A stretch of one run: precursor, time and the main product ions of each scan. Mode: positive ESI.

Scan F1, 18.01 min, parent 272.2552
|Product m/z|intensity|
|:---|:---|
|62.0373|255|
|244.1604|22|
|254.1856|101|
|255.1818|1000|

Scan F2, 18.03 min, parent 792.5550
|Product m/z|intensity|
|:---|:---|
|290.1144|44|
|323.3137|34|
|474.3116|59|
|492.1591|88|
|519.5573|69|
|524.3130|56|
|551.5731|64|
|585.6324|29|
|591.5364|30|
|593.5026|33|
|597.5199|41|
|605.6466|139|
|606.6365|189|
|607.6448|1000|
|609.9182|71|
|633.5532|43|
|638.5488|50|
|650.4609|31|
|653.0819|76|
|655.6228|115|
|671.3052|46|
|674.4458|52|
|699.5858|56|
|705.4668|347|
|707.2612|55|
|728.3400|58|
|732.3563|75|
|733.6852|35|
|734.4441|34|
|750.9653|35|
|754.4080|33|
|760.5458|40|
|770.1399|88|
|774.4039|279|
|775.5535|90|
|788.1649|35|

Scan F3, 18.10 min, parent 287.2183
|Product m/z|intensity|
|:---|:---|
|106.1121|46|
|111.1002|22|
|139.0752|24|
|161.0610|31|
|171.0914|24|
|177.0704|1000|
|178.2262|29|
|183.1227|22|
|187.0741|23|
|205.1799|48|
|207.1630|33|
|209.2011|35|
|209.9475|33|
|213.0012|29|
|217.1398|22|
|223.0982|38|
|224.2210|22|
|224.9973|58|
|227.2257|103|
|229.0862|35|
|230.9895|61|
|241.1203|63|
|242.1846|30|
|243.1439|146|
|243.9242|30|
|244.9934|37|
|245.8512|51|
|255.2928|37|
|269.1942|555|
|270.2081|40|

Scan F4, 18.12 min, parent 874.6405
|Product m/z|intensity|
|:---|:---|
|464.2917|23|
|590.2745|73|
|592.3690|24|
|667.5613|21|
|689.6868|1000|
|735.4962|22|
|757.8738|24|
|787.6088|327|
|788.4393|89|
|796.5835|28|
|798.5256|20|
|818.5962|23|
|830.1743|24|
|830.9932|21|
|844.8473|22|
|856.8528|101|
|857.6964|87|
|861.2963|22|

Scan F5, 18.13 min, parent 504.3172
|Product m/z|intensity|
|:---|:---|
|108.0430|221|
|133.0842|59|
|167.8634|32|
|199.8567|37|
|222.8816|33|
|222.9050|31|
|233.0900|128|
|234.0938|64|
|238.2723|41|
|251.1010|388|
|252.1043|265|
|277.2636|35|
|297.0622|195|
|298.0636|159|
|311.6723|36|
|334.1523|45|
|368.9688|39|
|375.1671|1000|
|431.2288|512|
|487.2892|225|
|491.3398|36|

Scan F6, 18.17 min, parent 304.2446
|Product m/z|intensity|
|:---|:---|
|91.0527|453|
|96.8949|248|
|97.9956|300|
|110.1111|333|
|164.9179|615|
|164.9286|481|
|187.8000|345|
|188.7827|280|
|193.0111|1000|
|212.2345|696|
|215.1239|433|
|222.2748|271|
|281.9535|415|
|282.9545|291|
|301.1732|372|

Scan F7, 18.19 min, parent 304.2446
|Product m/z|intensity|
|:---|:---|
|164.0258|30|
|215.1833|157|
|223.2610|95|
|225.2103|206|
|244.1329|289|
|245.1785|137|
|246.1324|106|
|254.2421|63|
|256.1381|59|
|259.2678|128|
|260.2347|74|
|263.7479|49|
|277.0580|116|
|277.9412|121|
|286.0100|81|
|287.1642|1000|

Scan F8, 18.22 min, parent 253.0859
|Product m/z|intensity|
|:---|:---|
|95.0843|242|
|97.1002|73|
|105.0322|115|
|108.9251|775|
|109.0996|326|
|113.0945|55|
|116.9665|555|
|119.0840|62|
|121.0990|75|
|123.0783|76|
|123.1152|198|
|126.9353|107|
|132.9612|231|
|133.0629|58|
|135.1154|54|
|137.0947|62|
|137.1307|123|
|138.9913|67|
|150.9532|139|
|151.1460|81|
|165.1260|58|
|165.1610|50|
|168.9817|810|
|189.1734|55|
|193.0000|125|
|195.0331|292|
|196.1679|78|
|197.1160|49|
|207.2072|166|
|211.0088|50|
|211.1440|65|
|217.1908|99|
|229.9203|1000|
|235.1641|85|
|235.2008|172|
|239.9155|283|

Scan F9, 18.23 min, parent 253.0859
|Product m/z|intensity|
|:---|:---|
|108.8510|46|
|125.1651|31|
|147.1357|44|
|151.1576|47|
|169.0895|87|
|175.0577|119|
|176.9669|44|
|179.2124|53|
|189.1237|44|
|193.0304|416|
|195.0132|712|
|197.1339|102|
|207.2390|181|
|208.1790|30|
|210.9226|677|
|217.1922|210|
|225.2163|32|
|235.1604|1000|
|235.9742|73|

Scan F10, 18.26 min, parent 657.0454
|Product m/z|intensity|
|:---|:---|
|287.0769|101|
|364.0528|84|
|365.0838|83|
|366.2768|82|
|383.2120|83|
|391.1680|121|
|408.4122|148|
|426.3774|88|
|463.9128|86|
|476.5439|116|
|511.1586|99|
|522.4029|77|
|537.5262|255|
|543.0084|106|
|545.1663|95|
|550.4437|88|
|559.3481|91|
|569.5255|82|
|571.5814|85|
|572.3826|158|
|575.0574|77|
|580.3715|132|
|583.2678|91|
|593.8986|91|
|594.9405|177|
|596.8891|390|
|599.2620|267|
|600.3480|1000|
|601.3341|284|
|621.1938|179|
|627.2640|90|
|633.6216|103|
|638.8888|660|
|639.5529|733|
|640.3951|87|
|645.7007|119|

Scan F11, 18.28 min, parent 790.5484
|Product m/z|intensity|
|:---|:---|
|177.1028|21|
|265.1716|33|
|435.2027|29|
|591.4979|167|
|605.6789|1000|
|606.6487|21|
|772.3755|52|
|773.6178|239|

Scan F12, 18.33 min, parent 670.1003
|Product m/z|intensity|
|:---|:---|
|252.1176|81|
|337.1486|94|
|352.0035|84|
|356.2480|136|
|417.5125|89|
|455.3983|191|
|459.3823|106|
|474.4255|81|
|482.5137|133|
|485.3764|98|
|489.1865|110|
|490.3726|90|
|511.2773|96|
|512.1899|100|
|534.4976|93|
|538.2952|80|
|555.3303|140|
|566.9286|97|
|572.3596|93|
|574.3738|103|
|580.5398|123|
|585.0020|209|
|593.5295|104|
|607.9933|152|
|609.7624|188|
|610.4096|91|
|612.3821|283|
|613.4649|96|
|617.1247|96|
|625.5242|196|
|629.3021|170|
|647.1009|148|
|651.4142|426|
|652.3697|1000|
|653.1950|643|
|653.9357|83|

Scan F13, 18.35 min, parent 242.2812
|Product m/z|intensity|
|:---|:---|
|71.0722|35|
|118.1000|22|
|139.1855|43|
|147.0768|27|
|150.1042|36|
|182.0350|75|
|183.1828|110|
|184.1383|26|
|185.0259|44|
|198.8601|28|
|199.9832|44|
|200.9348|24|
|206.2128|102|
|207.0686|143|
|210.2380|27|
|224.2717|1000|
|225.2816|553|
|234.2103|84|

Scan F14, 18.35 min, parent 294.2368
|Product m/z|intensity|
|:---|:---|
|95.0844|25|
|201.7870|18|
|227.9218|95|
|229.9198|95|
|235.7369|16|
|237.9167|26|
|238.1230|40|
|239.9151|19|
|240.7891|19|
|253.9214|41|
|276.1917|27|
|294.2361|1000|

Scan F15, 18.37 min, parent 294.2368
|Product m/z|intensity|
|:---|:---|
|96.0655|50|
|99.0275|21|
|101.0497|61|
|109.0589|21|
|135.1386|58|
|160.0100|48|
|163.0309|42|
|165.1297|76|
|179.9333|38|
|190.0527|52|
|206.0259|51|
|208.9359|101|
|218.1014|44|
|221.1486|44|
|224.0904|120|
|232.1147|59|
|233.0334|30|
|234.1371|208|
|236.0564|25|
|238.1324|314|
|238.9613|35|
|249.2290|87|
|252.2881|245|
|252.9733|90|
|256.1460|36|
|258.1712|199|
|259.0805|55|
|261.9956|40|
|266.2372|132|
|268.0147|45|
|276.2055|1000|
|277.1472|352|
|288.2692|40|

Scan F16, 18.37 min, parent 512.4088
|Product m/z|intensity|
|:---|:---|
|99.1158|22|
|117.0894|32|
|133.0842|1000|
|177.1096|248|
|195.1192|27|
|221.1362|23|
|239.1456|32|
|257.2421|28|
|283.1714|48|
|327.1966|193|
|512.4033|48|

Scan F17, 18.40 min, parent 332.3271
|Product m/z|intensity|
|:---|:---|
|119.0841|762|
|212.2344|196|
|214.2499|32|
|290.2440|34|
|332.3270|1000|

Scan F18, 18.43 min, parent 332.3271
|Product m/z|intensity|
|:---|:---|
|119.0627|676|
|211.2673|25|
|212.1689|1000|
|214.2172|164|
|243.2086|22|
|254.2613|45|
|274.1682|35|
|288.1391|46|
|290.2075|155|
|314.1982|177|
|315.1475|284|

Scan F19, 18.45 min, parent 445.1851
|Product m/z|intensity|
|:---|:---|
|159.0947|37|
|215.1371|114|
|223.1176|30|
|241.2057|205|
|243.2184|26|
|271.1495|383|
|279.0397|112|
|325.1046|23|
|333.0449|131|
|335.1465|692|
|341.0813|54|
|353.2356|68|
|389.1123|1000|
|427.2195|37|
|429.1265|67|
|436.8535|25|

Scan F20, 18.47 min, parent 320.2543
|Product m/z|intensity|
|:---|:---|
|100.1161|31|
|101.1219|21|
|102.0946|41|
|138.1067|364|
|139.0816|33|
|143.1411|21|
|168.9686|20|
|180.0207|25|
|185.1442|33|
|195.2205|33|
|203.1891|196|
|208.8989|32|
|211.0337|62|
|220.2553|168|
|221.1933|52|
|231.1859|21|
|234.8976|38|
|238.2177|129|
|249.1158|26|
|260.0444|62|
|262.0921|24|
|264.2416|71|
|274.2068|77|
|278.2859|62|
|284.2870|79|
|285.2793|28|
|288.2661|829|
|302.2751|1000|
|303.1479|111|

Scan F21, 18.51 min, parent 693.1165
|Product m/z|intensity|
|:---|:---|
|184.0337|300|
|184.9742|69|
|253.0993|32|
|255.1200|41|
|282.7375|30|
|425.2364|31|
|435.3344|30|
|438.2140|35|
|444.3135|49|
|455.7206|31|
|467.3595|58|
|483.5247|38|
|520.2451|40|
|542.1271|47|
|543.1931|38|
|573.4662|41|
|577.7391|58|
|584.2159|31|
|593.3683|37|
|608.0757|119|
|629.3180|54|
|632.4461|64|
|633.3689|43|
|635.5366|96|
|636.4465|56|
|649.5579|44|
|651.3068|39|
|657.4388|48|
|660.3851|43|
|661.8303|86|
|663.3873|33|
|665.0749|34|
|675.3185|1000|
|676.5161|182|
|684.0496|30|
|685.1263|30|

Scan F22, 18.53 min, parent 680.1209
|Product m/z|intensity|
|:---|:---|
|184.1418|62|
|240.1152|47|
|269.2149|45|
|270.2353|59|
|284.2565|38|
|407.2529|38|
|410.3064|89|
|422.3860|64|
|462.2511|47|
|492.5078|44|
|494.3071|44|
|495.4014|89|
|508.9900|41|
|518.5094|114|
|536.6807|53|
|540.5135|42|
|550.1580|40|
|582.7320|83|
|583.9669|63|
|595.0852|70|
|596.2681|55|
|599.0048|65|
|616.6262|55|
|618.7137|80|
|619.5652|58|
|620.2946|105|
|624.3007|151|
|635.6513|65|
|636.4022|79|
|638.2306|39|
|644.5756|98|
|645.5485|41|
|650.0500|49|
|661.7343|251|
|662.5212|1000|
|663.5344|160|

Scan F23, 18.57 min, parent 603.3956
|Product m/z|intensity|
|:---|:---|
|493.1987|44|
|518.2298|149|
|529.5094|29|
|545.3730|1000|
|567.2764|28|
|571.4875|23|
|575.3021|34|
|585.2798|75|

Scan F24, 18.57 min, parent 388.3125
|Product m/z|intensity|
|:---|:---|
|95.0220|37|
|133.0844|119|
|177.1100|54|
|223.0487|336|
|269.2438|1000|
|279.1112|75|
|297.1206|68|
|308.7008|34|
|326.6768|36|
|333.0602|137|
|363.3813|37|

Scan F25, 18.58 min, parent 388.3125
|Product m/z|intensity|
|:---|:---|
|224.1797|38|
|242.1752|35|
|254.2076|25|
|255.2686|34|
|265.2556|26|
|269.2041|723|
|270.0310|20|
|289.2527|25|
|290.0998|22|
|297.2118|63|
|310.2379|37|
|328.2978|67|
|330.1303|37|
|332.3019|73|
|333.1308|73|
|343.2538|35|
|344.1211|21|
|350.0843|32|
|356.3288|40|
|370.2480|234|
|371.2049|1000|
|388.3095|89|

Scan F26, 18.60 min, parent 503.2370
|Product m/z|intensity|
|:---|:---|
|251.0607|28|
|268.2623|47|
|283.3070|63|
|293.1961|23|
|301.0552|25|
|342.1434|28|
|361.3405|26|
|362.3247|176|
|363.2434|45|
|365.2305|31|
|371.3247|46|
|373.9249|27|
|382.2364|27|
|399.3771|43|
|406.3411|65|
|409.3432|68|
|414.2647|75|
|419.3835|25|
|422.3657|33|
|423.4783|90|
|429.2340|57|
|440.5256|26|
|442.9240|74|
|445.1058|89|
|447.2320|83|
|459.3815|57|
|460.3121|58|
|468.4193|73|
|471.2945|48|
|473.2973|37|
|476.3251|24|
|484.5844|67|
|485.3642|702|
|486.4392|1000|
|494.3633|65|
|495.2721|45|

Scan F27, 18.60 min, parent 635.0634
|Product m/z|intensity|
|:---|:---|
|99.0428|327|
|99.0791|146|
|109.0634|318|
|127.0736|944|
|133.0826|28|
|141.0892|23|
|155.0681|182|
|173.0786|161|
|184.0702|57|
|241.7627|20|
|509.3936|20|
|517.0394|126|
|573.0635|1000|
|579.2165|31|

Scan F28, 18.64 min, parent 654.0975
|Product m/z|intensity|
|:---|:---|
|172.0208|48|
|173.0048|50|
|516.4089|28|
|635.3282|49|
|636.4725|221|
|637.1259|1000|

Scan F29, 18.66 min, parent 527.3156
|Product m/z|intensity|
|:---|:---|
|191.1432|331|
|398.1266|310|
|454.1284|343|
|467.2813|35|
|484.3906|30|
|509.4089|130|
|510.3463|1000|

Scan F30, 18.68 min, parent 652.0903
|Product m/z|intensity|
|:---|:---|
|111.0427|22|
|115.0739|514|
|125.0581|42|
|143.0683|1000|
|171.0628|240|
|547.0508|87|

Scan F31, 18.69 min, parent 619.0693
|Product m/z|intensity|
|:---|:---|
|99.0429|252|
|99.0792|145|
|109.0634|489|
|127.0737|1000|
|155.0681|105|
|173.0784|44|
|517.0380|199|
|573.0637|695|

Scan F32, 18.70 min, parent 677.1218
|Product m/z|intensity|
|:---|:---|
|145.0192|152|
|184.0700|1000|
|193.9285|102|
|193.9350|97|
|213.8870|124|
|404.6539|118|
|448.1479|132|
|448.3645|109|
|504.0610|117|
|515.3086|319|
|570.0958|117|
|629.1398|138|

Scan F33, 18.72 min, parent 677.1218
|Product m/z|intensity|
|:---|:---|
|184.0374|167|
|283.2994|157|
|289.0730|87|
|341.1830|84|
|347.2040|70|
|390.2730|74|
|437.1422|173|
|458.3154|171|
|460.2361|70|
|515.2326|135|
|526.1267|99|
|546.1131|130|
|557.4299|109|
|570.5458|130|
|575.1156|72|
|583.1914|71|
|590.4528|85|
|592.1602|236|
|602.6179|113|
|603.4739|300|
|605.6618|73|
|608.2856|102|
|616.9415|185|
|617.7009|115|
|618.9462|167|
|620.1440|1000|
|621.3904|178|
|632.7946|118|
|641.4953|181|
|645.3936|72|
|647.0978|82|
|649.2331|298|
|649.9828|177|
|658.7724|740|
|659.4084|490|
|660.5363|67|

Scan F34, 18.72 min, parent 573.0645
|Product m/z|intensity|
|:---|:---|
|109.0634|1000|
|127.0736|284|
|133.0842|40|
|184.0705|153|
|517.0381|424|
|573.0634|582|

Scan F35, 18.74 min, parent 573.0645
|Product m/z|intensity|
|:---|:---|
|184.1439|102|
|237.1962|69|
|243.1877|74|
|284.8833|72|
|301.0170|60|
|310.1024|62|
|314.2969|89|
|323.2355|61|
|367.1810|72|
|371.2468|78|
|383.3715|75|
|425.2952|78|
|427.6570|76|
|440.1452|71|
|442.0576|123|
|443.3797|60|
|485.5167|106|
|488.3909|131|
|499.3499|91|
|501.7091|64|
|511.2473|245|
|512.3179|134|
|513.1270|224|
|514.2925|80|
|517.1190|888|
|526.1949|107|
|529.5417|76|
|530.2734|143|
|531.3294|83|
|537.4915|133|
|538.4763|97|
|545.2854|219|
|554.6572|345|
|555.5541|1000|
|556.4119|311|
|564.0841|368|

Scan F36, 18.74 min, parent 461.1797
|Product m/z|intensity|
|:---|:---|
|147.1147|196|
|159.0782|41|
|161.1302|22|
|163.0132|28|
|189.1610|22|
|213.1604|21|
|215.1397|110|
|223.0485|157|
|244.9938|335|
|271.2018|90|
|279.1105|89|
|321.0243|196|
|377.0863|219|
|405.1170|85|
|433.1480|1000|

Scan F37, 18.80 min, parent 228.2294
|Product m/z|intensity|
|:---|:---|
|100.1256|153|
|102.0223|614|
|112.0905|181|
|114.1109|181|
|116.1137|565|
|130.0751|176|
|144.1056|330|
|169.0723|125|
|170.1278|129|
|186.1564|205|
|193.1264|159|
|209.0059|356|
|210.1796|1000|
|211.1407|747|

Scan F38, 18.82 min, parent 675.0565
|Product m/z|intensity|
|:---|:---|
|133.0836|9|
|184.0692|13|
|283.0128|6|
|333.0773|9|
|387.1447|9|
|388.1473|13|
|389.1400|16|
|445.3578|6|
|507.0896|11|
|561.1461|10|
|562.1517|73|
|563.1461|119|
|605.0257|7|
|615.0332|30|
|618.2137|99|
|619.2094|167|
|643.0325|9|
|647.0330|9|
|657.0439|308|
|675.0545|1000|

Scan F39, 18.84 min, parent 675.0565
|Product m/z|intensity|
|:---|:---|
|615.1088|31|
|618.3162|159|
|619.3044|140|
|643.0728|36|
|657.0978|1000|

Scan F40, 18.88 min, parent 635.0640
|Product m/z|intensity|
|:---|:---|
|142.9860|47|
|149.1337|55|
|152.1449|20|
|170.9603|193|
|247.2163|22|
|278.2029|45|
|279.0874|45|
|296.3095|29|
|305.3587|35|
|335.2361|26|
|354.9998|22|
|397.3199|64|
|419.2682|38|
|430.0502|22|
|434.1426|40|
|464.1963|35|
|474.2750|37|
|499.2698|21|
|503.4003|39|
|528.9209|28|
|547.4562|32|
|570.3920|40|
|573.3726|163|
|576.8106|32|
|579.3870|172|
|590.6788|64|
|602.1108|27|
|613.2042|30|
|616.9041|242|
|617.5479|1000|

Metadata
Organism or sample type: Homo sapiens
Instrument: LTQ Orbitrap Velos
Sample: extract: MPLEx chloroform/methanol, organic phase (lipids); time: 12 h; treatment: pandemic H1N1 influenza virus (Cal04); strain: Calu-3; method: lipidomics LC-MS/MS, positive mode, C18 column, LTQ Orbitrap Velos; material: cultured lung cells, lipid extract
Title: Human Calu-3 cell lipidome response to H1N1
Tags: omics, lipidomics, H7N9
Repository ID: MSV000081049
